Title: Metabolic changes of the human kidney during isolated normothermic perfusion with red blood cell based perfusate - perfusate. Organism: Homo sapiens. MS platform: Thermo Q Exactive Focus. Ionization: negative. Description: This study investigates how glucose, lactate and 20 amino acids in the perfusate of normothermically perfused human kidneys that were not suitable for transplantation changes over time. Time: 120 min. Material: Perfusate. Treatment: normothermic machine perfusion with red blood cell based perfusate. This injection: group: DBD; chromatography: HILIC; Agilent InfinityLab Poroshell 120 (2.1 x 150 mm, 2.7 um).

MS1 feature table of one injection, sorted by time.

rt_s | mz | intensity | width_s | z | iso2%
255 | 81.046 | 5.8e4 | 94 | - | -
256 | 332.915 | 5.7e4 | 33 | - | -
256 | 178.051 | 2.6e5 | 46 | - | -
258 | 191.858 | 1.3e5 | 76 | - | -
259 | 189.861 | 1.6e5 | 80 | - | -
259 | 182.046 | 3.4e4 | 42 | - | -
261 | 148.007 | 7.1e4 | 49 | - | -
262 | 204.067 | 3.1e4 | 56 | - | -
263 | 192.911 | 5.7e4 | 51 | - | -
264 | 243.062 | 1.4e5 | 50 | - | -
264 | 306.057 | 3.5e4 | 45 | - | -
265 | 138.056 | 5.0e4 | 38 | - | -
265 | 357.937 | 3.4e4 | 57 | - | -
268 | 129.019 | 3.3e4 | 45 | - | -
268 | 127.001 | 1.2e5 | 32 | - | -
268 | 204.924 | 3.2e4 | 60 | - | -
271 | 85.999 | 1.1e5 | 118 | - | -
272 | 99.006 | 4.0e4 | 61 | - | -
272 | 94.980 | 2.5e5 | 65 | - | -
273 | 214.047 | 3.8e4 | 77 | - | -
273 | 127.001 | 1.2e5 | 19 | - | -
277 | 167.837 | 5.0e4 | 35 | - | -
277 | 146.028 | 1.5e5 | 40 | - | -
277 | 193.854 | 5.6e4 | 78 | - | -
281 | 332.083 | 4.7e4 | 65 | - | -
281 | 89.002 | 3.3e4 | 5 | - | -
281 | 123.056 | 2.3e5 | 326 | - | -
284 | 140.986 | 5.8e4 | 72 | - | -
284 | 223.082 | 1.3e5 | 43 | - | -
287 | 89.001 | 4.1e4 | 10 | - | -
288 | 220.873 | 3.5e4 | 47 | - | -
290 | 127.001 | 1.1e5 | 2 | - | -
291 | 216.853 | 1.4e5 | 123 | - | -
291 | 221.104 | 2.0e5 | 296 | - | -
292 | 183.934 | 5.3e4 | 66 | - | -
293 | 201.906 | 4.3e4 | 69 | - | -
293 | 172.958 | 4.4e4 | 53 | - | -
295 | 210.088 | 1.4e5 | 277 | - | -
295 | 101.024 | 1.2e5 | 60 | 1 | -
295 | 216.880 | 1.8e5 | 63 | - | -
295 | 147.066 | 1.1e5 | 85 | - | -
295 | 137.072 | 5.2e4 | 86 | - | -
296 | 92.058 | 3.1e4 | 4 | - | -
299 | 267.073 | 1.2e5 | 46 | - | -
300 | 105.019 | 4.3e4 | 62 | - | -
301 | 92.059 | 4.0e4 | 3 | - | -
301 | 333.131 | 3.4e4 | 87 | - | -
302 | 115.040 | 1.1e5 | 83 | - | -
304 | 218.876 | 9.7e4 | 63 | - | -
306 | 89.047 | 1.1e5 | 4 | - | -
306 | 145.050 | 4.8e4 | 66 | - | -
309 | 161.913 | 2.2e5 | 146 | - | -
309 | 92.058 | 6.9e4 | 6 | - | -
311 | 89.046 | 1.3e5 | 3 | - | -
311 | 118.031 | 1.3e5 | 11 | - | -
311 | 92.058 | 8.3e4 | 3 | - | -
311 | 89.001 | 1.3e5 | 1 | - | -
312 | 143.035 | 5.4e4 | 59 | - | -
312 | 235.120 | 6.2e4 | 220 | - | -
313 | 152.071 | 3.7e4 | 53 | - | -
314 | 89.046 | 1.3e5 | 2 | - | -
314 | 92.057 | 9.8e4 | 4 | - | -
314 | 92.010 | 7.8e4 | 3 | - | -
314 | 89.002 | 1.7e5 | 6 | 1 | -
314 | 201.122 | 9.3e4 | 261 | - | -
314 | 207.139 | 3.2e4 | 37 | - | -
315 | 172.088 | 1.3e5 | 296 | - | -
315 | 215.138 | 5.3e4 | 164 | - | -
315 | 140.009 | 3.4e4 | 32 | - | -
315 | 761.576 | 3.7e4 | 22 | 1 | -
317 | 105.019 | 3.7e4 | 4 | - | -
318 | 118.031 | 1.5e5 | 8 | - | -
318 | 161.108 | 1.1e5 | 277 | - | -
318 | 158.956 | 9.5e4 | 246 | - | -
318 | 89.001 | 1.6e5 | 2 | - | -
318 | 227.130 | 3.0e4 | 7 | - | -
318 | 89.047 | 1.8e5 | 5 | 1 | 10
319 | 92.011 | 6.3e4 | 4 | - | -
319 | 180.078 | 6.1e4 | 240 | - | -
319 | 195.077 | 3.2e4 | 19 | - | -
319 | 177.051 | 3.0e4 | 13 | - | -
319 | 89.042 | 3.5e4 | 9 | - | -
320 | 89.047 | 1.8e5 | 4 | - | -
322 | 105.019 | 4.2e4 | 2 | - | -
322 | 89.002 | 2.1e5 | 4 | - | -
322 | 92.011 | 1.4e5 | 8 | - | -
322 | 148.980 | 1.0e5 | 65 | - | -
322 | 189.982 | 3.3e4 | 11 | - | -
323 | 149.993 | 2.0e5 | 71 | - | -
323 | 164.091 | 5.6e4 | 216 | - | -
323 | 115.020 | 2.3e5 | 14 | - | -
323 | 291.996 | 1.4e5 | 38 | - | -
323 | 92.011 | 1.2e5 | 2 | - | -
323 | 147.056 | 4.4e4 | 103 | - | -
323 | 224.104 | 3.2e4 | 37 | - | -
323 | 227.130 | 3.2e4 | 14 | - | -
323 | 126.998 | 3.2e4 | 39 | - | -
323 | 89.006 | 3.1e4 | 14 | - | -
323 | 94.004 | 3.1e4 | 11 | - | -
323 | 172.030 | 9.4e4 | 52 | - | -
324 | 163.008 | 4.9e4 | 47 | - | -
324 | 118.927 | 3.2e4 | 6 | - | -
325 | 149.108 | 2.6e5 | 253 | - | -
325 | 89.002 | 2.1e5 | 2 | 1 | -
325 | 92.010 | 1.5e5 | 6 | - | -
325 | 89.042 | 5.0e4 | 6 | - | -
325 | 105.019 | 5.0e4 | 2 | - | -
325 | 208.062 | 4.3e4 | 22 | - | -
325 | 256.129 | 3.7e4 | 10 | - | -
325 | 92.053 | 3.2e4 | 2 | - | -
325 | 125.001 | 8.6e4 | 56 | - | -
326 | 213.004 | 5.7e4 | 37 | - | -
326 | 295.933 | 3.1e4 | 19 | - | -
326 | 115.920 | 1.1e5 | 56 | - | -
326 | 221.012 | 3.9e4 | 19 | - | -
326 | 254.124 | 3.6e4 | 13 | - | -
326 | 89.046 | 2.1e5 | 2 | - | -
326 | 92.058 | 1.4e5 | 2 | - | -
327 | 89.006 | 3.9e4 | 2 | - | -
327 | 147.986 | 3.9e4 | 35 | - | -
327 | 189.982 | 3.4e4 | 8 | - | -
327 | 248.080 | 3.0e4 | 9 | - | -
328 | 89.047 | 2.0e5 | 2 | - | -
328 | 160.954 | 9.4e4 | 280 | - | -
328 | 195.066 | 7.9e4 | 26 | - | -
328 | 217.853 | 4.3e4 | 21 | - | -
328 | 148.989 | 3.3e4 | 8 | - | -
328 | 191.959 | 8.0e4 | 30 | - | -
328 | 173.034 | 6.6e4 | 42 | - | -
328 | 217.012 | 5.0e4 | 26 | - | -
328 | 211.082 | 3.9e4 | 2 | - | -
329 | 177.012 | 1.0e5 | 56 | - | -
329 | 214.946 | 8.9e4 | 43 | - | -
329 | 151.042 | 4.6e4 | 2 | - | -
329 | 316.061 | 4.5e4 | 21 | - | -
329 | 378.116 | 3.9e4 | 9 | - | -
329 | 292.923 | 4.0e4 | 25 | - | -
329 | 179.034 | 3.3e4 | 28 | - | -
329 | 89.047 | 2.2e5 | 3 | - | -
329 | 89.001 | 1.3e5 | 2 | - | -
329 | 186.015 | 3.5e4 | 33 | - | -
329 | 74.024 | 3.1e4 | 9 | - | -
330 | 184.073 | 1.6e5 | 32 | - | -
330 | 217.956 | 6.3e4 | 30 | - | -
330 | 93.038 | 6.1e4 | 25 | - | -
330 | 152.054 | 3.3e4 | 11 | - | -
330 | 89.007 | 3.2e4 | 2 | - | -
330 | 134.030 | 3.0e4 | 27 | - | -
330 | 181.063 | 2.7e5 | 36 | - | -
330 | 152.035 | 8.6e4 | 143 | - | -
330 | 237.005 | 5.0e4 | 20 | - | -
330 | 105.019 | 3.9e4 | 5 | - | -
330 | 186.975 | 3.3e4 | 10 | - | -
330 | 319.152 | 4.6e4 | 16 | - | -
330 | 190.121 | 4.2e4 | 12 | - | -
331 | 153.992 | 4.8e4 | 5 | - | -
331 | 288.986 | 2.0e5 | 41 | - | -
331 | 90.019 | 8.7e4 | 50 | - | -
331 | 89.006 | 3.7e4 | 4 | - | -
331 | 89.047 | 2.4e5 | 4 | 1 | 11
331 | 171.831 | 7.3e4 | 41 | - | -
331 | 114.024 | 5.5e4 | 10 | - | -
331 | 224.022 | 4.5e4 | 21 | - | -
331 | 116.024 | 3.6e4 | 16 | - | -
331 | 195.077 | 3.5e4 | 40 | - | -
332 | 169.834 | 1.4e5 | 137 | - | -
332 | 188.949 | 1.1e5 | 36 | - | -
332 | 192.998 | 4.4e4 | 14 | - | -
332 | 89.046 | 1.3e5 | 2 | - | -
332 | 205.051 | 1.2e5 | 34 | - | -
332 | 239.103 | 4.2e4 | 19 | - | -
332 | 118.031 | 1.9e5 | 41 | - | -
332 | 206.055 | 8.2e4 | 28 | - | -
332 | 151.990 | 7.0e4 | 62 | - | -
332 | 282.251 | 6.3e4 | 3 | - | -
332 | 279.232 | 5.5e4 | 4 | - | -
332 | 253.119 | 5.1e4 | 22 | - | -
332 | 223.019 | 3.5e4 | 5 | - | -
333 | 135.027 | 9.5e4 | 42 | - | -
333 | 346.944 | 3.3e4 | 9 | - | -
333 | 376.110 | 2.9e5 | 48 | 1 | -
333 | 207.058 | 2.8e5 | 38 | - | -
333 | 220.022 | 7.2e4 | 24 | - | -
333 | 93.035 | 5.0e4 | 14 | - | -
333 | 392.959 | 3.5e4 | 15 | - | -
333 | 297.152 | 3.4e4 | 13 | - | -
333 | 185.012 | 2.6e5 | 52 | - | -
333 | 379.120 | 1.8e5 | 49 | - | -
333 | 167.837 | 1.2e5 | 109 | - | -
333 | 194.093 | 6.2e4 | 243 | - | -
333 | 138.037 | 6.2e4 | 35 | - | -
333 | 141.923 | 5.5e4 | 32 | - | -
333 | 287.989 | 5.3e4 | 29 | - | -
333 | 156.012 | 4.1e4 | 59 | - | -
333 | 242.113 | 3.4e4 | 19 | - | -
334 | 174.002 | 1.4e5 | 65 | - | -
334 | 269.248 | 7.5e4 | 235 | - | -
334 | 128.011 | 7.3e4 | 42 | - | -
334 | 105.019 | 4.8e4 | 6 | - | -
334 | 162.913 | 3.6e4 | 2 | - | -
334 | 201.906 | 3.1e4 | 6 | - | -
334 | 115.021 | 2.3e5 | 28 | - | -
334 | 148.096 | 1.1e5 | 282 | - | -
334 | 270.975 | 5.3e4 | 29 | - | -
334 | 246.978 | 3.8e4 | 8 | - | -
334 | 276.135 | 3.8e4 | 15 | - | -
334 | 83.025 | 3.1e4 | 269 | - | -
335 | 175.028 | 3.8e4 | 19 | - | -
335 | 216.014 | 3.6e4 | 28 | - | -
335 | 243.968 | 3.3e4 | 13 | - | -
335 | 254.220 | 3.0e4 | 17 | - | -
335 | 154.051 | 3.7e4 | 26 | - | -
335 | 188.022 | 1.7e5 | 46 | - | -
336 | 89.046 | 1.8e5 | 3 | - | -
336 | 133.031 | 1.2e5 | 116 | - | -
336 | 251.114 | 6.0e4 | 38 | - | -
336 | 211.008 | 4.5e4 | 24 | - | -
336 | 255.993 | 3.1e4 | 11 | - | -
336 | 156.056 | 3.0e4 | 26 | - | -
336 | 117.027 | 3.0e4 | 20 | - | -
337 | 114.024 | 4.4e4 | 3 | - | -
337 | 290.999 | 3.8e4 | 25 | - | -
337 | 150.111 | 3.5e4 | 30 | - | -
337 | 259.936 | 3.0e4 | 14 | - | -
337 | 89.002 | 2.2e5 | 5 | 1 | -
337 | 175.124 | 7.7e4 | 274 | - | -
337 | 117.034 | 5.4e4 | 19 | - | -
337 | 273.985 | 3.2e4 | 8 | - | -
339 | 170.082 | 7.5e4 | 35 | - | -
339 | 246.096 | 5.0e4 | 24 | - | -
339 | 191.107 | 4.7e4 | 85 | - | -
339 | 164.839 | 4.5e4 | 4 | - | -
339 | 210.124 | 3.0e4 | 28 | - | -
339 | 89.047 | 2.1e5 | 4 | 1 | -
339 | 92.058 | 1.4e5 | 1 | - | -
339 | 190.122 | 3.4e4 | 5 | - | -
339 | 215.074 | 3.3e4 | 30 | - | -
339 | 71.014 | 3.2e4 | 13 | - | -
340 | 92.058 | 1.3e5 | 3 | - | -
340 | 89.042 | 3.7e4 | 7 | - | -
341 | 89.001 | 1.6e5 | 3 | - | -
341 | 92.057 | 1.3e5 | 7 | - | -
341 | 89.006 | 3.6e4 | 9 | - | -
342 | 89.002 | 1.9e5 | 2 | - | -
342 | 92.011 | 1.3e5 | 1 | - | -
342 | 105.019 | 4.7e4 | 4 | - | -
342 | 118.927 | 3.0e4 | 2 | - | -
342 | 186.923 | 3.0e4 | 25 | - | -
343 | 89.047 | 1.9e5 | 1 | 1 | -
344 | 118.927 | 3.4e4 | 5 | - | -
344 | 89.046 | 1.7e5 | 4 | - | -
344 | 192.077 | 4.5e4 | 244 | - | -
345 | 132.035 | 3.4e4 | 30 | - | -
346 | 89.048 | 1.3e5 | 3 | - | -
346 | 222.107 | 3.2e4 | 28 | - | -
347 | 89.002 | 1.6e5 | 3 | - | -
347 | 131.061 | 5.0e4 | 146 | - | -
348 | 151.061 | 1.6e5 | 68 | - | -
348 | 89.047 | 1.7e5 | 5 | - | -
349 | 92.010 | 1.2e5 | 7 | - | -
350 | 89.002 | 1.4e5 | 5 | - | -
352 | 135.045 | 5.3e4 | 411 | - | -
352 | 89.046 | 1.3e5 | 2 | - | -
353 | 92.011 | 8.0e4 | 3 | - | -
353 | 92.058 | 7.6e4 | 7 | - | -
353 | 151.026 | 5.8e4 | 3 | - | -
353 | 160.022 | 3.7e4 | 72 | - | -
355 | 89.047 | 1.2e5 | 5 | - | -
355 | 89.001 | 9.2e4 | 7 | - | -
355 | 136.041 | 5.7e4 | 76 | - | -
356 | 145.077 | 1.4e5 | 303 | - | -
357 | 157.011 | 5.8e4 | 107 | - | -
358 | 118.004 | 4.6e4 | 50 | - | -
359 | 89.047 | 1.0e5 | 3 | - | -
362 | 89.047 | 8.7e4 | 1 | - | -
362 | 92.058 | 5.9e4 | 1 | - | -
363 | 285.270 | 3.1e4 | 115 | - | -
364 | 92.058 | 6.1e4 | 3 | - | -
364 | 89.047 | 9.0e4 | 3 | - | -
365 | 92.010 | 5.6e4 | 5 | - | -
366 | 89.046 | 9.9e4 | 8 | 1 | -
369 | 140.986 | 5.8e4 | 25 | - | -
369 | 209.129 | 3.2e4 | 69 | - | -
370 | 132.027 | 3.7e4 | 78 | - | -
371 | 228.205 | 3.3e4 | 95 | - | -
371 | 349.073 | 1.5e5 | 208 | - | -
372 | 89.002 | 7.7e4 | 14 | - | -
372 | 127.001 | 1.0e5 | 28 | - | -
373 | 89.047 | 7.3e4 | 3 | - | -
373 | 92.058 | 5.1e4 | 3 | - | -
375 | 92.057 | 4.4e4 | 16 | - | -
378 | 89.046 | 6.6e4 | 5 | - | -
379 | 89.002 | 5.9e4 | 3 | - | -
379 | 191.858 | 6.7e4 | 119 | - | -
381 | 89.047 | 6.7e4 | 4 | - | -
381 | 132.012 | 7.9e4 | 51 | - | -
386 | 155.874 | 3.4e4 | 124 | - | -
387 | 89.002 | 5.8e4 | 15 | - | -
388 | 127.001 | 1.2e5 | 17 | - | -
390 | 190.059 | 6.5e4 | 3 | - | -
390 | 129.017 | 6.4e4 | 124 | - | -
390 | 89.047 | 5.5e4 | 3 | - | -
390 | 92.058 | 3.7e4 | 3 | - | -
394 | 134.080 | 3.8e4 | 128 | - | -
394 | 190.059 | 5.5e4 | 8 | - | -
399 | 92.058 | 3.3e4 | 23 | - | -
401 | 89.002 | 3.7e4 | 6 | - | -
402 | 105.047 | 3.3e4 | 20 | - | -
402 | 201.057 | 9.2e4 | 44 | - | -
403 | 204.067 | 5.6e4 | 37 | - | -
405 | 200.061 | 3.2e4 | 32 | - | -
405 | 96.986 | 9.0e4 | 331 | - | -
408 | 104.043 | 7.5e4 | 38 | - | -
409 | 89.047 | 3.7e4 | 22 | - | -
410 | 89.002 | 3.7e4 | 12 | - | -
412 | 248.080 | 4.1e4 | 3 | - | -
418 | 89.002 | 3.0e4 | 16 | - | -
422 | 245.894 | 1.6e5 | 94 | - | -
434 | 74.033 | 3.7e4 | 196 | - | -
435 | 107.016 | 4.5e4 | 75 | - | -
435 | 161.935 | 4.3e4 | 129 | - | -
436 | 272.097 | 3.1e4 | 49 | - | -
438 | 238.912 | 3.6e4 | 101 | - | -
446 | 140.986 | 8.4e4 | 94 | - | -
450 | 151.022 | 4.1e4 | 72 | - | -
452 | 332.083 | 9.4e4 | 67 | - | -
453 | 280.083 | 4.0e4 | 58 | - | -
453 | 287.082 | 3.1e4 | 26 | - | -
456 | 127.001 | 2.4e5 | 74 | - | -
460 | 225.061 | 5.5e4 | 47 | - | -
461 | 147.004 | 4.7e4 | 146 | - | -
462 | 105.017 | 1.1e5 | 95 | - | -
462 | 104.021 | 5.1e4 | 81 | - | -
464 | 231.081 | 8.2e4 | 37 | - | -
464 | 169.025 | 3.2e4 | 59 | - | -
465 | 217.878 | 4.7e4 | 49 | - | -
465 | 277.073 | 3.8e4 | 57 | - | -
465 | 232.105 | 3.6e4 | 30 | - | -
465 | 283.029 | 3.3e4 | 47 | - | -
466 | 167.834 | 4.7e4 | 18 | - | -
466 | 163.840 | 2.3e5 | 25 | - | -
466 | 165.837 | 2.1e5 | 25 | - | -
466 | 245.043 | 1.3e5 | 27 | - | -
466 | 116.972 | 4.1e4 | 109 | - | -
466 | 164.839 | 3.9e4 | 6 | - | -
467 | 143.035 | 8.3e4 | 53 | - | -
468 | 190.859 | 1.2e5 | 50 | - | -
468 | 164.055 | 4.0e4 | 47 | - | -
468 | 247.040 | 3.8e4 | 25 | - | -
468 | 287.082 | 3.1e4 | 17 | - | -
469 | 192.856 | 7.5e4 | 64 | - | -
471 | 105.038 | 1.4e5 | 46 | - | -
471 | 161.045 | 1.2e5 | 59 | - | -
471 | 149.055 | 1.1e5 | 55 | - | -
471 | 74.024 | 6.7e4 | 56 | - | -
471 | 102.028 | 4.1e4 | 49 | - | -
472 | 289.050 | 5.2e4 | 49 | - | -
472 | 163.052 | 3.5e4 | 54 | - | -
472 | 365.139 | 3.4e4 | 35 | 1 | -
472 | 219.037 | 8.2e4 | 46 | - | -
472 | 136.051 | 3.8e4 | 53 | - | -
473 | 245.114 | 3.3e4 | 51 | - | -
473 | 217.040 | 2.7e5 | 38 | - | -
473 | 285.001 | 2.5e5 | 51 | - | -
473 | 220.040 | 1.1e5 | 39 | - | -
473 | 272.062 | 9.9e4 | 45 | - | -
473 | 124.066 | 6.8e4 | 49 | - | -
473 | 373.124 | 4.1e4 | 32 | - | -
474 | 167.065 | 1.9e5 | 54 | - | -
474 | 241.084 | 1.6e5 | 55 | - | -
474 | 220.049 | 1.3e5 | 44 | - | -
474 | 283.093 | 6.7e4 | 58 | - | -
474 | 209.066 | 5.8e4 | 52 | - | -
474 | 281.991 | 5.7e4 | 41 | - | -
474 | 247.124 | 3.9e4 | 47 | - | -
474 | 269.088 | 3.2e4 | 32 | - | -
474 | 154.062 | 3.1e4 | 45 | - | -
474 | 162.049 | 4.2e4 | 52 | - | -
474 | 242.087 | 1.8e5 | 53 | - | -
474 | 279.985 | 5.2e4 | 47 | - | -
474 | 270.092 | 4.4e4 | 33 | - | -
474 | 143.991 | 3.5e4 | 84 | - | -
475 | 118.041 | 1.4e5 | 56 | - | -
475 | 379.145 | 3.5e4 | 28 | - | -
476 | 223.080 | 4.9e4 | 38 | - | -
476 | 224.073 | 2.0e5 | 39 | - | -
477 | 286.103 | 3.6e4 | 58 | - | -
477 | 243.055 | 1.7e5 | 50 | - | -
477 | 240.080 | 1.8e5 | 52 | - | -
477 | 218.033 | 9.3e4 | 42 | - | -
477 | 280.988 | 4.5e4 | 44 | - | -
477 | 380.169 | 3.1e4 | 26 | - | -
478 | 84.009 | 2.8e5 | 313 | - | -
478 | 278.981 | 1.5e5 | 48 | - | -
478 | 159.939 | 1.1e5 | 145 | - | -
478 | 185.093 | 8.8e4 | 56 | - | -
478 | 113.024 | 7.8e4 | 56 | - | -
478 | 221.070 | 4.4e4 | 35 | - | -
478 | 246.065 | 6.0e4 | 45 | - | -
479 | 244.058 | 1.4e5 | 53 | - | -
